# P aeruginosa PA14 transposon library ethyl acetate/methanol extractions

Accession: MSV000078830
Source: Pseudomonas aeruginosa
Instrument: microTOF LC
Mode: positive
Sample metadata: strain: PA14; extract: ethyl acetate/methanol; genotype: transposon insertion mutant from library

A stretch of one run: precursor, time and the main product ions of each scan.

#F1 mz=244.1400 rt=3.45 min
* (70.0649,6%)
* (146.0530,7%)
* (147.0605,7%)
* (154.0803,7%)
* (158.0616,10%)
* (159.0673,100%)
* (162.0559,8%)
* (172.0765,32%)
* (174.0626,8%)
* (175.0668,8%)
* (176.0680,6%)
* (179.0602,7%)
* (184.0751,15%)
* (185.0803,7%)

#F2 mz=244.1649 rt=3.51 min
* (146.0589,25%)
* (158.0567,11%)
* (159.0700,100%)
* (160.0805,12%)
* (172.0765,43%)
* (173.0757,12%)
* (175.0675,22%)
* (184.0753,44%)
* (185.0860,10%)
* (186.0813,15%)
* (187.0600,9%)
* (197.1660,9%)
* (200.0758,9%)
* (242.1527,16%)

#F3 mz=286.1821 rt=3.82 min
* (147.0698,14%)
* (159.0651,39%)
* (172.0753,20%)
* (175.0626,22%)
* (183.0713,27%)
* (184.0756,55%)
* (185.0826,15%)
* (186.0637,13%)
* (196.0677,21%)
* (198.0902,77%)
* (240.1399,17%)
* (270.1863,100%)
* (284.2000,20%)
* (286.1792,83%)

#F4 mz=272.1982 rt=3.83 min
* (146.0628,5%)
* (158.0593,4%)
* (159.0694,47%)
* (168.0772,8%)
* (172.0767,15%)
* (173.0795,5%)
* (175.0658,6%)
* (184.0778,27%)
* (185.0834,22%)
* (186.0946,7%)
* (198.0925,8%)
* (241.0990,3%)
* (270.1864,28%)
* (272.1987,100%)

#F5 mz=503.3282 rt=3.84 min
* (195.2285,4%)
* (210.1260,5%)
* (228.1539,4%)
* (234.9431,4%)
* (242.1561,42%)
* (243.1586,4%)
* (244.1687,100%)
* (245.1758,12%)
* (246.1530,5%)
* (258.1626,8%)
* (259.1404,4%)
* (260.1644,79%)
* (261.1658,9%)
* (277.0896,4%)

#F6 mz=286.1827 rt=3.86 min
* (159.0684,60%)
* (162.0578,13%)
* (172.0737,13%)
* (173.0785,11%)
* (176.0708,10%)
* (183.0677,10%)
* (184.0768,31%)
* (189.0797,11%)
* (198.0930,37%)
* (199.0979,10%)
* (205.9620,9%)
* (212.1051,14%)
* (270.1868,20%)
* (286.1837,100%)

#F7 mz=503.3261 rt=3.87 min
* (129.1092,3%)
* (159.0630,4%)
* (167.0853,4%)
* (173.0785,3%)
* (185.0817,4%)
* (217.1136,3%)
* (242.1559,15%)
* (244.1707,100%)
* (245.1732,15%)
* (246.1747,4%)
* (252.9909,4%)
* (260.1645,65%)
* (261.1666,5%)
* (402.1990,3%)

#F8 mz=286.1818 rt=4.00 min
* (158.0628,26%)
* (159.0687,34%)
* (162.0552,11%)
* (172.0763,11%)
* (174.0535,9%)
* (175.0632,41%)
* (183.0685,13%)
* (184.0754,66%)
* (185.0826,15%)
* (188.0701,11%)
* (198.0906,88%)
* (199.0944,11%)
* (226.1196,11%)
* (286.1800,100%)

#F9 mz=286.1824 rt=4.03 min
* (158.0598,18%)
* (159.0691,62%)
* (172.0755,26%)
* (174.0547,17%)
* (175.0622,33%)
* (176.0706,15%)
* (183.0728,29%)
* (184.0745,75%)
* (185.0814,27%)
* (186.0859,19%)
* (198.0914,88%)
* (199.0932,21%)
* (226.1197,15%)
* (286.1795,100%)

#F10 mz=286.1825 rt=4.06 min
* (158.0629,17%)
* (159.0681,64%)
* (162.0540,22%)
* (172.0766,24%)
* (174.0559,9%)
* (175.0618,22%)
* (183.0685,22%)
* (184.0753,66%)
* (185.0818,21%)
* (196.0765,10%)
* (198.0921,62%)
* (199.0942,19%)
* (240.1407,10%)
* (286.1815,100%)

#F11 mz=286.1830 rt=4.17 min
* (158.0631,9%)
* (159.0686,49%)
* (160.0724,13%)
* (162.0551,10%)
* (172.0761,16%)
* (175.0648,10%)
* (183.0706,13%)
* (184.0768,32%)
* (185.0836,8%)
* (186.0645,7%)
* (198.0919,45%)
* (199.0944,10%)
* (226.1217,6%)
* (286.1807,100%)

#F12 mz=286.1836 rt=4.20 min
* (158.0616,10%)
* (159.0689,62%)
* (162.0561,19%)
* (172.0775,21%)
* (175.0626,15%)
* (183.0703,19%)
* (184.0772,48%)
* (185.0826,13%)
* (186.0678,12%)
* (198.0913,46%)
* (199.0959,12%)
* (212.1081,9%)
* (240.1412,7%)
* (286.1802,100%)
